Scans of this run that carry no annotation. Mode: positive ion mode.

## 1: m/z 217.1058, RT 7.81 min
peak ProductMz int
1 217.1059 999
2 105.0331 167
3 115.9587 136
4 151.9908 136
5 174.9571 123
6 147.9955 112
7 191.9642 105
8 195.0357 86
9 167.9813 81
10 109.1068 76
11 141.0401 76
12 173.9593 73
13 169.9483 71
14 97.0117 68
15 160.9627 68
16 183.0049 68
17 158.0155 65
18 201.0195 65
19 116.9991 63
20 200.9442 63
21 134.9961 60
22 147.1179 58

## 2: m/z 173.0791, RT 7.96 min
peak ProductMz int
1 173.0782 999
2 129.1124 112
3 158.9047 108
4 116.0758 87
5 124.0282 87
6 116.9713 79
7 156.8798 54

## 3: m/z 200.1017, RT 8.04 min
peak ProductMz int
1 175.9871 999
2 157.9769 974
3 177.9804 792
4 177.9573 755
5 182.0790 670
6 176.9703 609
7 177.0895 597
8 85.0659 548
9 159.0044 500
10 161.1330 426
11 186.0911 426
12 185.9815 414
13 79.0559 390
14 175.9643 390
15 177.2114 378
16 176.8951 365
17 115.9622 353
18 177.0602 341
19 126.9709 329
20 154.0176 329
21 156.0082 329
22 194.9485 329

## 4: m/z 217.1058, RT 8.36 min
peak ProductMz int
1 217.1052 999
2 200.9805 134
3 193.0318 103
4 151.9418 100
5 177.1266 96
6 208.9947 96
7 177.0033 93
8 192.9192 89
9 134.9802 82
10 156.8909 79
11 152.9321 65
12 194.9847 62
13 214.9952 62
14 176.9459 58
15 175.9986 55
16 160.0524 48

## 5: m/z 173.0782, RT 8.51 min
peak ProductMz int
1 173.0784 999
2 131.9295 367
3 149.9626 151
4 161.1114 136
5 125.9659 132
6 163.9697 125
7 154.9674 121
8 149.9363 117
9 90.9785 114
10 130.0591 114
11 154.0894 114
12 97.9888 95
13 153.9760 95
14 153.9564 91
15 142.9680 83
16 150.9821 76

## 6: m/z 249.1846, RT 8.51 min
peak ProductMz int
1 249.1869 999
2 193.1267 197
3 199.9830 102
4 218.9242 92
5 124.0882 89
6 131.0039 89
7 236.9367 89
8 107.9684 86
9 190.0951 86
10 98.9774 83
11 177.0051 80
12 162.0381 76
13 191.0032 60
14 228.9733 60
15 243.9345 35

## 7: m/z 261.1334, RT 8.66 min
peak ProductMz int
1 261.1317 999
2 201.1129 114
3 201.0131 104
4 233.9917 94
5 119.0862 91
6 246.9637 91
7 86.0946 88
8 174.0944 84
9 190.1152 84
10 250.1389 78
11 160.1223 75
12 185.0247 71
13 231.0375 71
14 250.9015 71
15 123.9718 62
16 179.9834 62
17 258.9405 62
18 207.0271 58
19 188.9134 55
20 196.9796 52
21 222.0249 49
22 195.0226 36

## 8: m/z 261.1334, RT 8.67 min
peak ProductMz int
1 261.1311 999
2 239.9724 145
3 219.0362 136
4 135.0031 119
5 98.9774 115
6 78.0070 98
7 138.9629 98
8 220.9269 94
9 188.0794 85
10 197.0257 85
11 159.9696 81
12 205.1217 81
13 162.0402 77
14 193.1970 77
15 246.8940 77
16 176.9598 60
17 236.9050 60
18 184.8917 51

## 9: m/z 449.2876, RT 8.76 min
peak ProductMz int
1 449.2851 999
2 310.8297 178
3 310.8605 178
4 261.9171 160
5 386.9704 160
6 408.0285 160
7 428.1693 155
8 84.9589 146
9 426.8041 141
10 427.3247 137
11 447.3327 137
12 279.0250 132
13 295.9409 132
14 409.8950 128
15 428.0147 128
16 440.4123 128
17 154.9357 123
18 408.6868 123
19 268.9748 114
20 336.8023 114
21 399.9125 114
22 93.0691 110

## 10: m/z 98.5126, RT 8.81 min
peak ProductMz int
1 87.0039 999
2 90.9505 287
3 88.0046 226
4 97.0101 217
5 78.9998 182

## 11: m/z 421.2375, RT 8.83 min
peak ProductMz int
1 421.2338 999
2 419.1838 124
3 321.1418 109
4 146.9832 102
5 372.9829 81
6 373.9333 75
7 345.7130 74
8 184.8922 68
9 330.0099 65
10 354.4144 63
11 377.8506 63
12 364.9281 61
13 395.1555 61
14 374.4120 54
15 251.1269 53
16 378.7904 53
17 387.9664 51
18 185.0104 49
19 375.9979 49
20 158.9822 47
21 306.9577 47
22 309.8949 46

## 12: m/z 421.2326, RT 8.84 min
peak ProductMz int
1 421.2354 999
2 419.1808 647
3 322.1436 158
4 221.0533 132
5 346.9170 113
6 306.9047 101
7 91.0551 96
8 337.2943 96
9 149.9389 87
10 265.0536 82
11 165.0352 79
12 312.9750 79
13 350.3851 76
14 348.9788 73
15 373.2286 73
16 402.8130 73
17 292.8903 70
18 343.8121 70
19 214.8258 68
20 290.0186 68
21 236.9415 65
22 280.8149 65

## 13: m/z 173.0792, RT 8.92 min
peak ProductMz int
1 173.0772 999
2 131.9305 545
3 132.0000 298
4 167.9529 293
5 149.9410 247
6 131.0709 187
7 143.9785 182
8 137.9758 161
9 154.1189 151
10 97.9427 126
11 102.9472 126
12 133.9752 121
13 153.9593 116
14 154.9654 111
15 132.9581 106
16 148.9765 55

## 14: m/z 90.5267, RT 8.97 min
peak ProductMz int
1 87.0039 999
2 88.0054 383
3 79.0185 318
4 78.9980 308
5 88.0223 174
6 78.0001 154

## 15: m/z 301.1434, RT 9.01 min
peak ProductMz int
1 301.1427 999
2 228.0500 243
3 297.0662 148
4 182.9323 140
5 216.0737 133
6 176.9365 122
7 234.9038 106
8 235.9569 106
9 241.2114 106
10 278.8574 103
11 283.1897 103
12 183.1346 99
13 260.9601 99
14 258.9362 95
15 199.8801 87
16 257.2475 87
17 279.9861 87
18 298.8872 87
19 171.0365 84
20 259.2806 84
21 292.9264 80
22 162.9006 76

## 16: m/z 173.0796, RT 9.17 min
peak ProductMz int
1 173.0794 999
2 152.0343 118
3 159.9991 113
4 131.9262 110
5 105.0365 90
6 113.9636 88
7 132.9612 83
8 150.0156 83
9 133.9265 73
10 157.0074 65
11 151.9405 58
12 155.9741 53
13 114.0533 48
14 162.9993 43
15 130.0604 35

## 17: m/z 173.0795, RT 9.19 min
peak ProductMz int
1 173.0786 999
2 131.9298 143
3 152.0812 140
4 127.0951 115
5 139.0201 94
6 155.9792 94
7 130.0633 85
8 150.9371 79
9 165.0049 79
10 133.9026 73
11 146.9917 70
12 113.0584 67
13 95.9545 64
14 151.9429 61
15 167.0123 46
16 76.9815 42
17 157.8833 33

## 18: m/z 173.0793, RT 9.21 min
peak ProductMz int
1 173.0801 999
2 149.9367 288
3 130.0618 274
4 140.0331 207
5 132.9574 189
6 131.9515 135
7 136.9683 135
8 131.9335 126
9 137.9668 122
10 155.9624 108
11 167.9744 108
12 165.0197 103
13 133.9250 99
14 126.9699 95
15 90.9045 90
16 150.9478 85
17 155.9967 67
18 113.9599 54

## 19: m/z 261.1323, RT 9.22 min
peak ProductMz int
1 261.1299 999
2 226.0110 106
3 247.9615 72
4 212.9917 68
5 77.0063 63
6 255.1337 56
7 179.8787 54
8 237.9780 52
9 218.9172 43
10 237.0314 38
11 220.8602 34

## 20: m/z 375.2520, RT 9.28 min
peak ProductMz int
1 375.2517 999
2 326.9201 91
3 134.0368 79
4 135.0037 74
5 204.9193 72
6 278.9753 72
7 351.0970 72
8 327.3475 67
9 330.9930 67
10 357.2688 64
11 200.9434 62
12 297.0617 62
13 373.2607 62
14 257.8294 59
15 264.8242 59
16 283.9845 59
17 242.8424 57
18 354.8232 54
19 177.0253 52
20 261.0375 52
21 320.0755 52
22 156.0523 49

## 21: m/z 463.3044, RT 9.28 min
peak ProductMz int
1 463.2997 999
2 156.9408 77
3 372.9588 75
4 410.9274 70
5 318.7898 68
6 136.9336 62
7 182.9422 62
8 421.7170 62
9 266.2456 58
10 308.9331 58
11 412.9545 58
12 419.1997 58
13 186.0871 56
14 279.9754 56
15 174.8965 54
16 318.9973 54
17 417.2477 54
18 302.2111 52
19 405.2220 52
20 251.0587 50
21 265.9338 48
22 294.8397 48

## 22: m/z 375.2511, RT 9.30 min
peak ProductMz int
1 375.2498 999
2 373.1590 159
3 295.8964 135
4 132.9712 130
5 371.3007 130
6 198.9314 122
7 145.0878 110
8 348.8913 110
9 97.0676 106
10 312.8540 106
11 313.2896 102
12 134.9988 98
13 315.1884 98
14 334.8376 98
15 353.9843 98
16 234.9024 94
17 266.9383 94
18 298.0786 94
19 233.9198 90
20 251.0065 90
21 80.9503 82
22 247.0868 82

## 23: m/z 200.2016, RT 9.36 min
peak ProductMz int
1 200.2028 999
2 177.9797 235
3 177.9570 213
4 159.9483 201
5 131.9949 167
6 159.0059 160
7 175.9874 160
8 157.9703 156
9 177.0034 156
10 123.9006 125
11 157.0129 114
12 98.9804 99
13 155.9747 99
14 183.9640 99
15 83.9302 91
16 144.9554 91
17 164.9199 91
18 182.0471 72
19 115.9491 68
20 126.9593 68
21 174.9496 68
22 190.0258 68

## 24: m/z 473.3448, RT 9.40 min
peak ProductMz int
1 473.3434 999
2 335.0056 83
3 293.8310 65
4 433.2120 63
5 382.2246 61
6 471.3346 59
7 239.8302 54
8 353.0836 54
9 427.0424 54
10 82.9450 53
11 110.1088 48
12 416.8961 48
13 440.1779 46
14 239.9313 44
15 444.7419 44
16 148.9610 42
17 298.9907 42
18 288.8489 41
19 314.9566 41
20 334.7846 41
21 335.1281 41
22 352.9243 41

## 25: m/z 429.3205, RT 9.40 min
peak ProductMz int
1 429.3217 999
2 269.0568 117
3 388.8449 113
4 248.0080 109
5 402.4030 72
6 415.7826 68
7 363.0312 64
8 413.2590 64
9 413.3971 64
10 86.0803 58
11 221.0673 58
12 295.3488 58
13 153.0726 56
14 206.9585 56
15 411.1147 56
16 411.2939 56
17 126.9800 54
18 210.9538 52
19 411.8443 52
20 272.1616 50
21 339.2049 50
22 364.1420 50

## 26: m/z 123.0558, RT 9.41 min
peak ProductMz int
1 123.0564 999
2 80.0487 38
3 90.9490 26
4 78.0347 23
5 113.9643 23
6 120.0167 15
7 80.9459 14
8 96.0832 11

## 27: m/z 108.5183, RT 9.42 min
peak ProductMz int
1 77.9988 999
2 97.0121 772
3 87.0065 681
4 107.0182 659
5 96.0091 636
6 82.9967 590
7 86.0078 477

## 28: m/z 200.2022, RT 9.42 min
peak ProductMz int
1 200.2030 999
2 159.9734 148
3 175.9904 131
4 98.9755 106
5 158.9989 73
6 160.9231 69
7 141.9391 67
8 155.0012 60
9 195.9902 60
10 171.0079 58
11 131.0183 50
12 144.9976 50
13 158.9652 50
14 159.9462 50
15 195.0709 50
16 161.0978 46
17 128.9504 44
18 177.0170 42
19 177.9580 42
20 127.1339 40
21 158.0089 37
22 146.9514 35

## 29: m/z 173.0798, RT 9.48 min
peak ProductMz int
1 173.0783 999
2 149.9404 230
3 150.0150 178
4 150.9684 174
5 132.8911 138
6 121.0335 133
7 145.0817 133
8 125.9651 125
9 153.9577 113
10 156.1445 97
11 131.9678 93
12 116.0016 85
13 168.9472 81
14 155.9745 77
15 168.0626 69
16 150.9249 65
17 170.9770 49

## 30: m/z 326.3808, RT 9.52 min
peak ProductMz int
1 326.3782 999
2 244.9709 242
3 263.8884 242
4 229.8824 141
5 293.9236 128
6 208.9370 123
7 237.0356 119
8 262.9295 114
9 285.2702 114
10 284.8114 110
11 286.2870 110
12 312.9042 110
13 202.9000 105
14 253.1640 105
15 147.9717 100
16 197.9028 96
17 186.2247 91
18 324.1566 91
19 284.0135 87
20 181.0539 82
21 261.8948 82
22 301.9769 50

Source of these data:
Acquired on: maXis
Sample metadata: run type: blank
Study: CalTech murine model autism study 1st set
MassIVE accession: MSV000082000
